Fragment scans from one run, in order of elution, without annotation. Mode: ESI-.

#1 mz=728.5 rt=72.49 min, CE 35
267.2 = 1.000; 281.2 = 0.470; 710.0 = 0.215; 253.2 = 0.159; 659.3 = 0.154; 478.3 = 0.151; 268.3 = 0.136; 295.3 = 0.109; 660.3 = 0.090; 479.3 = 0.076; 282.1 = 0.075; 445.2 = 0.058; 680.7 = 0.047; 668.3 = 0.045; 681.5 = 0.040; 446.2 = 0.030; 682.8 = 0.030; 661.2 = 0.029; 464.3 = 0.027; 279.3 = 0.024; 296.4 = 0.023; 460.3 = 0.021; 525.2 = 0.021; 492.2 = 0.020; 590.6 = 0.018; 552.9 = 0.018; 593.0 = 0.017; 463.3 = 0.017; 507.1 = 0.016; 554.6 = 0.016; 524.3 = 0.014; 419.2 = 0.013; 435.4 = 0.013; 625.8 = 0.011; 465.3 = 0.011; 599.1 = 0.010

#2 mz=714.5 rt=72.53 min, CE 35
279.2 = 1.000; 255.2 = 0.357; 280.2 = 0.172; 452.1 = 0.149; 277.2 = 0.129; 532.4 = 0.129; 534.4 = 0.070; 665.9 = 0.065; 550.3 = 0.064; 278.3 = 0.056; 256.2 = 0.051; 667.1 = 0.047; 533.4 = 0.047; 453.1 = 0.038; 551.4 = 0.035; 699.6 = 0.026; 552.4 = 0.018; 475.7 = 0.016; 459.2 = 0.016; 535.3 = 0.014; 271.3 = 0.014; 668.4 = 0.012; 483.5 = 0.011

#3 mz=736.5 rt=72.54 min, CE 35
277.1 = 1.000; 279.2 = 0.888; 476.2 = 0.148; 278.2 = 0.127; 474.3 = 0.118; 280.3 = 0.100; 668.1 = 0.044; 667.2 = 0.023; 690.5 = 0.022; 477.3 = 0.022; 622.3 = 0.015; 456.0 = 0.014; 365.0 = 0.014; 688.4 = 0.014; 699.7 = 0.013; 458.2 = 0.012; 479.1 = 0.012; 717.6 = 0.010

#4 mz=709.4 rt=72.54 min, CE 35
662.9 = 1.000; 663.9 = 0.182; 578.9 = 0.144; 508.9 = 0.080; 579.9 = 0.034; 560.8 = 0.013; 509.9 = 0.010

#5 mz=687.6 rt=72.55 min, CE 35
641.5 = 1.000; 642.6 = 0.268

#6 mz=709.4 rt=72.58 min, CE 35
662.9 = 1.000; 578.9 = 0.158; 663.9 = 0.156; 508.9 = 0.093; 580.0 = 0.034; 560.9 = 0.012

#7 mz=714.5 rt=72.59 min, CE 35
279.2 = 1.000; 255.2 = 0.327; 452.2 = 0.163; 280.3 = 0.142; 277.3 = 0.117; 550.5 = 0.075; 534.4 = 0.062; 533.5 = 0.054; 532.5 = 0.048; 666.1 = 0.041; 256.2 = 0.035; 667.1 = 0.033; 278.2 = 0.033; 551.5 = 0.033; 476.2 = 0.030; 699.4 = 0.024; 453.3 = 0.023; 478.3 = 0.016; 665.2 = 0.015; 668.3 = 0.014; 253.1 = 0.014; 552.5 = 0.013; 271.7 = 0.012; 460.2 = 0.012; 477.4 = 0.010

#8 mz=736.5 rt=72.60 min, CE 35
277.2 = 1.000; 279.2 = 0.828; 476.0 = 0.214; 278.2 = 0.181; 280.3 = 0.140; 474.3 = 0.082; 668.1 = 0.045; 458.1 = 0.024; 675.5 = 0.022; 477.3 = 0.018; 717.3 = 0.017; 599.9 = 0.017; 255.3 = 0.016; 275.4 = 0.016; 689.7 = 0.014; 247.0 = 0.014; 718.5 = 0.013; 692.2 = 0.012; 658.9 = 0.011; 592.2 = 0.011; 476.6 = 0.011

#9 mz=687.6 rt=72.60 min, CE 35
641.5 = 1.000; 642.6 = 0.260

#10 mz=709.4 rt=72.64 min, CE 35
662.9 = 1.000; 663.9 = 0.215; 578.9 = 0.149; 508.9 = 0.077; 580.0 = 0.023; 510.1 = 0.016

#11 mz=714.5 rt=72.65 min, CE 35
279.2 = 1.000; 255.2 = 0.289; 452.2 = 0.221; 280.2 = 0.152; 277.2 = 0.128; 532.3 = 0.123; 534.3 = 0.055; 550.3 = 0.053; 256.0 = 0.041; 666.0 = 0.040; 552.4 = 0.033; 453.3 = 0.032; 533.3 = 0.031; 278.1 = 0.027; 667.3 = 0.025; 668.2 = 0.025; 551.5 = 0.022; 459.4 = 0.021; 699.6 = 0.019; 665.0 = 0.018; 281.3 = 0.017; 478.3 = 0.017; 271.3 = 0.012; 461.3 = 0.012; 458.5 = 0.012; 666.7 = 0.012; 476.2 = 0.012; 668.9 = 0.012; 475.5 = 0.011; 664.0 = 0.011; 696.1 = 0.010

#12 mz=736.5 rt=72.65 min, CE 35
277.2 = 1.000; 279.3 = 0.995; 476.2 = 0.260; 278.2 = 0.218; 474.2 = 0.180; 280.3 = 0.142; 667.9 = 0.034; 690.0 = 0.028; 688.1 = 0.022; 456.3 = 0.022; 477.2 = 0.021; 666.9 = 0.019; 259.1 = 0.018; 475.2 = 0.017; 561.0 = 0.015; 458.1 = 0.015; 727.8 = 0.014; 600.7 = 0.013; 580.2 = 0.012; 424.1 = 0.011; 719.3 = 0.011; 611.2 = 0.011

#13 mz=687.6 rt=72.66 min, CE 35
641.5 = 1.000; 642.5 = 0.283

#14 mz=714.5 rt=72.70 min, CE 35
279.2 = 1.000; 255.2 = 0.360; 452.3 = 0.208; 277.2 = 0.152; 280.3 = 0.150; 532.5 = 0.069; 534.3 = 0.056; 550.5 = 0.047; 533.5 = 0.040; 256.3 = 0.040; 552.6 = 0.031; 458.2 = 0.030; 666.0 = 0.029; 669.3 = 0.027; 551.6 = 0.026; 271.2 = 0.022; 667.1 = 0.021; 453.3 = 0.020; 459.3 = 0.019; 476.4 = 0.014; 668.3 = 0.012; 478.1 = 0.011

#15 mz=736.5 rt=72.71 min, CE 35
277.1 = 1.000; 279.2 = 0.689; 476.1 = 0.225; 278.4 = 0.207; 280.3 = 0.100; 474.3 = 0.099; 668.0 = 0.077; 477.2 = 0.062; 598.7 = 0.035; 688.2 = 0.028; 717.1 = 0.024; 718.5 = 0.020; 259.3 = 0.016; 456.2 = 0.015; 255.3 = 0.014; 734.2 = 0.014; 666.3 = 0.014; 689.5 = 0.012; 672.2 = 0.011; 459.4 = 0.011; 669.0 = 0.011

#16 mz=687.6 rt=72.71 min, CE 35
641.5 = 1.000; 642.5 = 0.283

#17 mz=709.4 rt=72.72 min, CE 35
662.9 = 1.000; 663.9 = 0.301; 579.0 = 0.172; 508.9 = 0.100; 580.1 = 0.035; 509.9 = 0.022; 321.8 = 0.013; 465.1 = 0.013; 507.2 = 0.013; 674.1 = 0.012; 692.5 = 0.012; 464.4 = 0.011

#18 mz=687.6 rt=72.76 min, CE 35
641.6 = 1.000; 642.6 = 0.286

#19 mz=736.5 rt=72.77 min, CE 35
277.1 = 1.000; 279.2 = 0.694; 278.4 = 0.187; 476.3 = 0.170; 280.3 = 0.122; 474.2 = 0.084; 477.2 = 0.061; 456.0 = 0.031; 275.1 = 0.029; 607.0 = 0.029; 690.5 = 0.026; 668.2 = 0.026; 667.3 = 0.024; 689.4 = 0.023; 458.2 = 0.017; 598.8 = 0.017; 600.8 = 0.015; 718.1 = 0.015; 233.3 = 0.015; 676.5 = 0.014; 688.4 = 0.014; 670.9 = 0.013; 475.5 = 0.011; 261.3 = 0.010

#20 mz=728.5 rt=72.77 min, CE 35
267.2 = 1.000; 281.1 = 0.505; 478.3 = 0.172; 659.1 = 0.149; 709.9 = 0.140; 268.2 = 0.099; 295.3 = 0.076; 668.3 = 0.070; 282.1 = 0.061; 667.5 = 0.061; 660.0 = 0.043; 479.4 = 0.037; 445.0 = 0.036; 592.4 = 0.034; 341.1 = 0.033; 464.3 = 0.033; 447.3 = 0.031; 681.5 = 0.027; 661.3 = 0.027; 682.2 = 0.026; 253.0 = 0.023; 683.1 = 0.019; 660.6 = 0.019; 524.4 = 0.017; 269.3 = 0.017; 579.5 = 0.016; 461.3 = 0.014; 455.3 = 0.013; 395.8 = 0.013; 692.3 = 0.012; 296.5 = 0.012; 492.4 = 0.012; 279.2 = 0.012; 670.5 = 0.012; 463.3 = 0.011

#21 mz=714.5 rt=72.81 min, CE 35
279.2 = 1.000; 255.2 = 0.325; 280.3 = 0.173; 452.2 = 0.158; 277.1 = 0.094; 534.4 = 0.057; 256.2 = 0.051; 533.5 = 0.044; 532.7 = 0.036; 278.2 = 0.036; 668.4 = 0.030; 550.5 = 0.029; 667.2 = 0.026; 551.9 = 0.022; 476.2 = 0.020; 453.1 = 0.020; 553.0 = 0.017; 699.6 = 0.016; 434.3 = 0.016; 458.3 = 0.014; 477.1 = 0.013; 459.2 = 0.012; 670.3 = 0.012; 535.5 = 0.010

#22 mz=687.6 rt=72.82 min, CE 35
641.5 = 1.000; 642.5 = 0.286; 685.5 = 0.010

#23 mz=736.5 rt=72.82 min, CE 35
279.2 = 1.000; 277.2 = 0.926; 476.2 = 0.193; 474.2 = 0.172; 278.3 = 0.163; 280.2 = 0.103; 668.1 = 0.066; 475.5 = 0.056; 456.2 = 0.034; 477.3 = 0.032; 669.2 = 0.030; 666.7 = 0.027; 718.0 = 0.019; 458.4 = 0.017; 690.1 = 0.015; 462.8 = 0.013; 343.2 = 0.013; 716.3 = 0.011; 688.8 = 0.010; 693.0 = 0.010

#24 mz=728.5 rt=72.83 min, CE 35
267.2 = 1.000; 281.2 = 0.542; 268.3 = 0.166; 478.3 = 0.148; 659.2 = 0.133; 710.1 = 0.114; 282.3 = 0.111; 295.3 = 0.078; 668.1 = 0.077; 445.5 = 0.064; 253.2 = 0.053; 464.2 = 0.040; 680.8 = 0.032; 709.5 = 0.029; 660.2 = 0.029; 681.6 = 0.028; 593.0 = 0.025; 524.6 = 0.019; 682.5 = 0.019; 653.3 = 0.016; 590.7 = 0.015; 479.3 = 0.014; 592.0 = 0.013; 492.4 = 0.012; 463.2 = 0.012; 465.3 = 0.012; 296.1 = 0.012; 629.3 = 0.012; 666.3 = 0.011; 630.2 = 0.010; 686.2 = 0.010

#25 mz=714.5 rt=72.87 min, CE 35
279.1 = 1.000; 255.3 = 0.346; 452.2 = 0.183; 280.2 = 0.142; 277.2 = 0.116; 534.4 = 0.058; 256.2 = 0.050; 552.4 = 0.042; 532.3 = 0.042; 550.4 = 0.032; 533.6 = 0.027; 476.3 = 0.027; 669.2 = 0.026; 459.1 = 0.022; 453.3 = 0.021; 668.0 = 0.021; 460.2 = 0.021; 434.3 = 0.019; 281.3 = 0.018; 699.4 = 0.017; 253.3 = 0.015; 551.2 = 0.013; 458.1 = 0.013; 271.3 = 0.013; 667.2 = 0.012; 641.0 = 0.011

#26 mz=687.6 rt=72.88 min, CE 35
641.5 = 1.000; 642.5 = 0.267

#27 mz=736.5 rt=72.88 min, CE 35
277.2 = 1.000; 279.2 = 0.654; 278.2 = 0.149; 280.3 = 0.137; 476.3 = 0.131; 474.1 = 0.100; 668.1 = 0.094; 690.2 = 0.045; 477.2 = 0.040; 475.3 = 0.030; 275.2 = 0.019; 479.2 = 0.014; 651.0 = 0.014; 598.8 = 0.014; 700.1 = 0.013; 456.2 = 0.013; 594.0 = 0.012; 401.2 = 0.011

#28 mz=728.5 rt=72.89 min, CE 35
267.1 = 1.000; 281.2 = 0.552; 710.0 = 0.197; 478.2 = 0.189; 659.2 = 0.151; 268.3 = 0.146; 295.2 = 0.139; 668.2 = 0.093; 660.3 = 0.076; 282.3 = 0.067; 253.2 = 0.067; 523.2 = 0.063; 464.3 = 0.062; 658.5 = 0.051; 445.1 = 0.048; 711.3 = 0.043; 296.3 = 0.032; 579.5 = 0.027; 667.4 = 0.027; 661.5 = 0.025; 293.2 = 0.022; 446.4 = 0.017; 685.2 = 0.017; 479.2 = 0.016; 460.4 = 0.015; 682.2 = 0.015; 684.3 = 0.014; 431.6 = 0.014; 279.2 = 0.013; 591.9 = 0.013; 712.2 = 0.012; 683.0 = 0.012; 476.5 = 0.012; 398.8 = 0.011; 692.7 = 0.011; 452.4 = 0.011

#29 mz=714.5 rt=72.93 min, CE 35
279.1 = 1.000; 255.2 = 0.351; 452.2 = 0.225; 280.3 = 0.184; 277.2 = 0.140; 534.5 = 0.069; 532.5 = 0.056; 256.2 = 0.043; 453.3 = 0.041; 552.7 = 0.039; 434.1 = 0.027; 458.4 = 0.019; 550.4 = 0.018; 699.5 = 0.014; 461.4 = 0.014; 668.4 = 0.014; 667.7 = 0.012; 535.5 = 0.012; 533.5 = 0.012; 551.3 = 0.011; 670.4 = 0.011

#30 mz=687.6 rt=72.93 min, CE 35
641.5 = 1.000; 642.5 = 0.290
